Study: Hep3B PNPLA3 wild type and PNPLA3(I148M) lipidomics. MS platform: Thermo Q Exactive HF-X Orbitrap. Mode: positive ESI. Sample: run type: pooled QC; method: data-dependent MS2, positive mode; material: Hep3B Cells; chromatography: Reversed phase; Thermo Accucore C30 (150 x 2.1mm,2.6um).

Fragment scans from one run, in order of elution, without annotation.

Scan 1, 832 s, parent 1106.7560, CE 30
'123.0817': 8
'233.1028': 8
'250.2521': 13
'262.2527': 100
'280.2630': 14
'302.7848': 21
'672.5381': 9
'783.1613': 8
'890.1490': 9
'951.1881': 7

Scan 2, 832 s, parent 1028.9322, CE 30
'103.9413': 3
'105.0699': 4
'117.0703': 4
'131.0856': 5
'184.2041': 3
'302.7967': 9
'355.2986': 11
'367.2990': 6
'384.3253': 100
'401.3521': 42
'523.9888': 4
'648.8044': 3
'665.5990': 4
'698.2672': 3
'760.2169': 4
'880.1614': 4
'892.9631': 5
'984.0374': 3

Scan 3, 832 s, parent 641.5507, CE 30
'57.0705': 95
'61.9749': 53
'62.0875': 57
'67.0547': 61
'69.0704': 68
'71.0860': 96
'81.0705': 61
'85.1016': 76
'93.0700': 52
'95.0858': 90
'133.1012': 74
'210.7583': 79
'210.7620': 83
'281.2795': 62
'302.7831': 87
'302.7998': 100
'355.3199': 90
'462.3665': 60

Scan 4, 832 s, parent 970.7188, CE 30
'78.9735': 12
'124.0954': 14
'132.9832': 16
'179.0418': 13
'230.2868': 15
'262.2523': 100
'302.7800': 37
'302.8014': 39
'314.1518': 13
'497.2261': 13
'533.9255': 15
'703.2031': 18
'805.7703': 15
'953.0063': 16

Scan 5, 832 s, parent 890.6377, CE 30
'96.0754': 16
'130.8350': 17
'140.9807': 16
'140.9923': 16
'264.2677': 100
'271.2729': 18
'302.7897': 59
'361.6984': 18

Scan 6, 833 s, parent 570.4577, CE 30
'63.0798': 23
'89.0600': 100
'131.8571': 21
'133.0856': 71
'158.1851': 23
'170.9570': 21
'178.7845': 23
'211.7574': 99
'302.7908': 55
'479.3151': 27
'492.8631': 23
'518.8161': 29

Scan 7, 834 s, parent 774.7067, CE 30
'74.0969': 2
'86.0968': 5
'124.9998': 2
'184.0731': 100

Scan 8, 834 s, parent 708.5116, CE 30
'50.0724': 20
'155.0410': 25
'164.1885': 26
'302.7978': 83
'348.7944': 26
'439.2000': 33
'495.2650': 100
'551.3267': 79
'601.4685': 29
'701.4291': 30

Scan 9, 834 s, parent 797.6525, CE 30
'86.0968': 7
'134.8680': 5
'146.9816': 20
'168.9595': 6
'184.0732': 100
'297.6904': 5
'302.7917': 10
'563.1937': 6
'654.9348': 6
'727.6335': 7

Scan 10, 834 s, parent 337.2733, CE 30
'56.0185': 41
'61.9897': 33
'62.0887': 45
'67.0546': 52
'69.0704': 56
'70.0432': 35
'81.0703': 37
'83.0859': 43
'93.9904': 32
'95.0858': 70
'95.8607': 39
'109.1016': 36
'149.1323': 36
'172.1624': 34
'173.8434': 32
'298.9128': 33
'302.7953': 100
'337.2718': 80

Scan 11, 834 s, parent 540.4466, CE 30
'50.0124': 31
'76.0663': 33
'89.0600': 100
'94.9080': 32
'133.0854': 56
'165.9080': 31
'219.8999': 33
'302.7964': 58
'326.2285': 33
'340.8016': 33
'422.0251': 37
'422.6857': 37
'444.6616': 34
'452.4439': 33
'508.3940': 32
'522.0923': 42

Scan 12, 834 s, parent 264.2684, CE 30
'135.1518': 5
'192.0915': 6
'249.0883': 8
'264.2683': 100

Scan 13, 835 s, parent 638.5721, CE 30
'62.0527': 33
'132.0644': 35
'140.0639': 31
'149.0772': 35
'302.7826': 100
'333.8235': 32
'372.2685': 31
'602.4069': 32
'614.4288': 41

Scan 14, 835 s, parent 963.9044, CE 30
'71.9994': 11
'100.1124': 27
'129.0623': 9
'238.7456': 8
'247.2034': 11
'261.2538': 10
'267.0604': 8
'302.7928': 25
'315.0321': 8
'364.3570': 32
'381.3835': 100
'471.8762': 9
'512.1241': 9
'539.1633': 9
'645.6279': 58
'655.5276': 11
'926.2118': 10

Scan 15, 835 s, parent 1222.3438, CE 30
'100.8727': 10
'209.7630': 12
'210.7675': 18
'210.7768': 100
'210.7899': 45
'210.8023': 11
'285.0093': 16
'299.0616': 18
'302.7913': 32
'355.0697': 32
'359.0291': 26
'364.8871': 11
'428.4904': 13
'494.7962': 12

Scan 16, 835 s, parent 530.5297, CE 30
'121.0417': 4
'134.1182': 5
'178.9364': 4
'210.7526': 6
'210.7732': 20
'210.7910': 5
'264.2681': 100
'355.8245': 5
'508.7283': 5

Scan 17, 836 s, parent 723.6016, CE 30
'59.9286': 5
'184.0734': 6
'199.7694': 5
'223.7790': 6
'235.2127': 5
'302.7920': 16
'411.1476': 5
'435.6790': 5
'462.4077': 5
'605.1310': 6
'723.6011': 100

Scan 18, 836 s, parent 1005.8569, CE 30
'169.8418': 8
'213.9791': 38
'302.7902': 11
'334.1079': 9
'474.9161': 9
'603.6162': 10
'705.5881': 62
'948.0362': 10
'1005.8574': 100

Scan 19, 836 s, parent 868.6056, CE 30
'69.0705': 53
'122.0495': 47
'131.0268': 46
'133.1329': 45
'161.8246': 49
'212.0547': 47
'266.9434': 42
'287.7304': 55
'302.7792': 56
'302.7998': 100
'329.7746': 40
'378.0446': 54
'643.4517': 49
'696.9825': 50
'712.4288': 50
'714.8909': 50
'714.9706': 55

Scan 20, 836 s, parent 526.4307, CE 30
'54.9511': 24
'73.9109': 24
'89.0601': 58
'133.0856': 62
'211.8149': 85
'211.8279': 100
'296.7056': 24
'302.7837': 44
'302.8000': 31
'451.5147': 25

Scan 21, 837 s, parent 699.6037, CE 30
'50.0558': 22
'66.0641': 25
'98.8524': 29
'109.8672': 25
'124.0949': 28
'169.0280': 27
'230.2122': 25
'293.7587': 24
'302.7921': 100
'312.0842': 26
'375.0321': 24
'557.4122': 28
'620.9709': 26
'634.7369': 27

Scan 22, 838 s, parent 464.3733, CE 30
'62.0719': 19
'93.0594': 15
'139.9972': 13
'211.0228': 19
'211.0274': 40
'211.0399': 100
'237.8454': 13
'276.3146': 16
'302.7956': 35
'331.3727': 15
'414.7581': 15

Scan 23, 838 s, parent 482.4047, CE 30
'57.9742': 31
'89.0601': 100
'133.0856': 58
'160.8863': 33
'302.7998': 48
'333.0760': 37
'345.6979': 35
'356.8650': 32
'434.3529': 36
'468.1457': 44

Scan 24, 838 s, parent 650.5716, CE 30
'53.9204': 29
'84.0840': 35
'85.0392': 30
'168.7950': 29
'184.0077': 36
'302.7834': 100
'302.8042': 60
'362.2897': 34
'402.4010': 34
'408.4793': 39
'647.1483': 33

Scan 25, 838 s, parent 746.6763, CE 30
'86.0969': 4
'104.1071': 1
'124.9998': 1
'184.0731': 100
'302.7883': 2
'355.2987': 1
'384.3254': 15
'401.3524': 5

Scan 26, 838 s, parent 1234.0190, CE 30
'90.0908': 39
'152.9667': 37
'246.2976': 34
'302.7847': 100
'302.8174': 45
'545.2363': 35
'595.1015': 36
'627.9547': 36
'629.1954': 36
'641.5111': 41
'1084.9335': 39

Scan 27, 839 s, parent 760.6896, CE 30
'86.0969': 4
'124.9999': 1
'184.0731': 100
'302.7940': 1

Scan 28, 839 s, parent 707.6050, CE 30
'52.9619': 11
'68.0807': 10
'77.1111': 11
'100.1251': 11
'150.9076': 12
'184.0730': 32
'226.9770': 14
'301.8642': 14
'302.7799': 15
'352.6705': 12
'367.1358': 12
'501.2341': 15
'707.6057': 100

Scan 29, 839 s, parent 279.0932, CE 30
'97.0704': 5
'104.0100': 5
'107.9846': 6
'136.8577': 5
'149.0231': 18
'178.8643': 5
'279.0928': 100

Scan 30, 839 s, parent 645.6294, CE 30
'54.0085': 8
'56.0222': 6
'64.0835': 7
'100.1124': 39
'136.1223': 8
'147.1592': 8
'214.9465': 24
'234.2377': 8
'302.7939': 9
'364.3555': 25
'381.3833': 100
'430.5237': 10
'431.4944': 9
'462.6678': 9
'478.8405': 10
'506.7805': 8
'610.9318': 9

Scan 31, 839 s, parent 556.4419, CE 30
'89.0600': 60
'129.1399': 34
'133.0856': 68
'146.9739': 31
'147.1099': 30
'158.1525': 32
'214.2579': 32
'302.7980': 100
'530.9541': 36

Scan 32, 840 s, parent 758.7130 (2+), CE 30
'109.2293': 3
'167.0558': 3
'184.0731': 100
'184.8053': 3
'239.0949': 3
'299.0610': 16
'302.7866': 17
'359.0277': 8
'360.0265': 3
'384.3253': 5
'386.3413': 3
'391.5613': 3
'403.3666': 3
'415.0364': 3
'442.7292': 3
'528.3668': 3
'617.5496': 12
'710.5184': 5

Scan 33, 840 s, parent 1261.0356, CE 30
'113.1037': 21
'302.7894': 100
'303.9294': 25
'360.3535': 24
'384.2909': 23
'411.4009': 22
'462.3170': 22
'491.0853': 25
'492.4454': 20
'520.0803': 23
'592.8763': 22
'616.1491': 21
'641.5093': 32
'642.5128': 44
'702.2733': 32
'808.9219': 25
'895.6820': 26
'1198.2578': 25

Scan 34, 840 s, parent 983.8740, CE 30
'105.0701': 4
'110.0048': 2
'117.0699': 3
'122.0964': 3
'131.0854': 4
'145.1006': 3
'248.9137': 2
'302.7857': 7
'302.8032': 2
'355.2989': 9
'367.2986': 5
'384.3253': 100
'401.3525': 28
'448.7004': 2
'665.5892': 3
'701.0309': 2
'908.1344': 2
'938.6174': 3

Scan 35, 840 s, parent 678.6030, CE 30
'60.0814': 92
'90.9365': 60
'237.1697': 58
'238.9912': 60
'249.7281': 58
'302.7961': 100

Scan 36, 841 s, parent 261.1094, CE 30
'74.0969': 36
'125.9186': 28
'180.1010': 30
'261.1095': 100

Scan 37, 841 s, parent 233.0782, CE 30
'61.9890': 27
'65.9915': 21
'74.0842': 22
'78.9347': 21
'98.9503': 19
'117.0225': 21
'126.9028': 24
'148.8376': 23
'215.1011': 24
'215.1118': 65
'233.0777': 100

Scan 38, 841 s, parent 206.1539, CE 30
'52.9872': 6
'65.0863': 5
'73.0289': 7
'107.1026': 6
'108.1182': 5
'128.9711': 7
'160.0969': 9
'187.9695': 5
'206.1536': 100

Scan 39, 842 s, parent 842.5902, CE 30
'61.9957': 92
'132.1257': 77
'236.0711': 96
'269.8392': 88
'298.3037': 81
'302.7897': 90
'431.0099': 98
'486.1809': 100
'535.5772': 100

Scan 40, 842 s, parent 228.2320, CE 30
'84.9601': 7
'99.0806': 8
'142.0745': 7
'145.1731': 8
'149.0594': 24
'149.8390': 7
'155.1997': 7
'168.1703': 7
'228.2318': 100

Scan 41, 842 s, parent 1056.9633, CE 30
'74.0968': 79
'84.9229': 21
'153.0754': 19
'271.3069': 20
'302.7861': 35
'302.8029': 33
'384.3257': 100
'401.3497': 43
'470.3544': 22
'897.7059': 22
'950.8470': 23

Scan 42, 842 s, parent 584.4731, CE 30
'54.0782': 29
'89.0601': 100
'133.0858': 59
'196.0493': 32
'201.9910': 30
'213.7849': 29
'300.2096': 38
'439.2243': 31
'462.5188': 33
'508.4149': 38

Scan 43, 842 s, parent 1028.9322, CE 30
'105.0702': 5
'152.1129': 3
'163.1374': 3
'220.9840': 4
'233.2847': 4
'287.9300': 3
'293.0307': 3
'302.7856': 12
'355.2984': 6
'384.3253': 100
'385.3274': 4
'401.3520': 41
'702.3068': 5
'890.6264': 4
'940.8038': 4
'978.0168': 4

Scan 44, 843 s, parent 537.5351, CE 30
'118.9006': 8
'191.0874': 7
'206.2007': 9
'229.2272': 8
'269.3234': 8
'281.2945': 26
'282.2784': 100
'286.2877': 9
'299.3052': 18
'302.7832': 24
'302.8040': 16
'317.0791': 10
'405.3965': 9
'407.8521': 8
'488.3754': 8

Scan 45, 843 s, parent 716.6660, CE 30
'72.9947': 24
'89.0600': 41
'224.0699': 21
'234.9688': 20
'246.9120': 26
'302.7894': 100
'384.3249': 26
'386.3411': 37
'700.9700': 29

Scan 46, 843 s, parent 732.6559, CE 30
'69.9446': 3
'86.0968': 3
'105.0698': 4
'166.8945': 3
'172.2084': 2
'184.0731': 100
'193.8030': 3
'205.9785': 3
'225.0393': 3
'234.9140': 3
'302.7948': 15
'384.3247': 9
'385.3262': 3
'401.3498': 3
'546.8501': 3
'561.3932': 3
'636.5947': 3
'704.2079': 6

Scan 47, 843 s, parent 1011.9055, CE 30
'73.0256': 19
'190.1631': 22
'242.7930': 25
'282.2765': 24
'286.2540': 23
'302.7952': 69
'359.3381': 25
'384.3253': 100
'401.3503': 25
'412.3544': 40
'596.2313': 24
'915.1716': 25
'928.2310': 27

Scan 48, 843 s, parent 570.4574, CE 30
'89.0601': 100
'133.0856': 63
'207.7864': 17
'302.7870': 91
'486.1959': 20
'567.4863': 20

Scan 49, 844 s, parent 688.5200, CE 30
'79.0744': 32
'89.0600': 100
'117.8895': 32
'124.9785': 32
'133.0854': 73
'170.0320': 29
'172.1175': 32
'176.1658': 34
'275.0096': 31
'302.7841': 39
'389.9526': 34
'411.4274': 36
'571.0880': 36

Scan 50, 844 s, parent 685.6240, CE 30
'50.9701': 4
'66.9702': 4
'86.8957': 5
'105.0701': 15
'112.0106': 4
'130.8548': 5
'131.0853': 6
'178.2020': 5
'302.7897': 17
'355.2990': 8
'367.2975': 8
'384.3252': 45
'386.3412': 100
'399.8998': 5
'533.7123': 5
'541.0699': 6
'582.3950': 6
'631.6293': 5

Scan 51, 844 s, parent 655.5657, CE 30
'57.0705': 100
'58.9971': 29
'67.0547': 38
'68.0812': 38
'71.0859': 71
'81.0701': 60
'85.1017': 39
'95.0859': 86
'109.1014': 33
'119.0857': 31
'302.7866': 34
'311.2985': 31
'326.2938': 33
'427.1312': 34
'500.4907': 33

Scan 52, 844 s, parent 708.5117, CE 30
'58.9974': 12
'256.0062': 14
'302.7851': 53
'319.9866': 15
'367.2602': 13
'489.7501': 16
'495.2651': 100
'551.3265': 58
'640.0604': 15

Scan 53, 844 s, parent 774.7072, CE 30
'74.0969': 4
'86.0968': 4
'124.9997': 1
'184.0731': 100
'302.7943': 1
'384.3269': 1

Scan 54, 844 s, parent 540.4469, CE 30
'89.0602': 80
'133.0859': 100
'198.2171': 38
'367.3133': 41
'455.3150': 45
'467.0925': 41
'506.8873': 44

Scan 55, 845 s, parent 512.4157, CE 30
'89.0602': 40
'131.0273': 31
'133.0858': 67
'228.2660': 35
'250.0498': 27
'302.7893': 100
'341.9604': 31
'376.1216': 30

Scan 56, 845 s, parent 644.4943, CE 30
'89.0599': 100
'133.0855': 65
'196.9454': 48
'217.2237': 45
'302.7986': 86
'384.4360': 48
'424.4747': 53
'447.3156': 48
'462.2184': 50
'587.0143': 46

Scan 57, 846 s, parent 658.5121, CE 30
'74.9075': 26
'89.0601': 97
'105.0701': 32
'112.0273': 26
'114.1119': 26
'131.0856': 30
'133.0858': 74
'302.7952': 100
'358.3089': 49

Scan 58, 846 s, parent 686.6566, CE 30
'59.9399': 11
'105.0699': 20
'121.8360': 12
'135.1249': 10
'242.0266': 11
'302.7937': 18
'343.0186': 12
'345.2239': 11
'358.3090': 39
'384.3256': 14
'385.3270': 30
'386.3408': 100
'387.3438': 74
'531.9644': 11

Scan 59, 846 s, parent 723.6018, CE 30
'57.9535': 4
'62.8879': 4
'67.0585': 5
'112.0945': 4
'127.8559': 5
'131.1510': 4
'258.0312': 5
'302.7856': 20
'391.8828': 4
'495.2635': 8
'630.3480': 5
'704.0698': 5
'723.5994': 100

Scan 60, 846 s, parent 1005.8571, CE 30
'90.8863': 8
'302.7934': 39
'306.2874': 9
'447.9481': 11
'600.6230': 9
'623.9472': 9
'700.8630': 13
'705.5901': 46
'1005.8547': 100
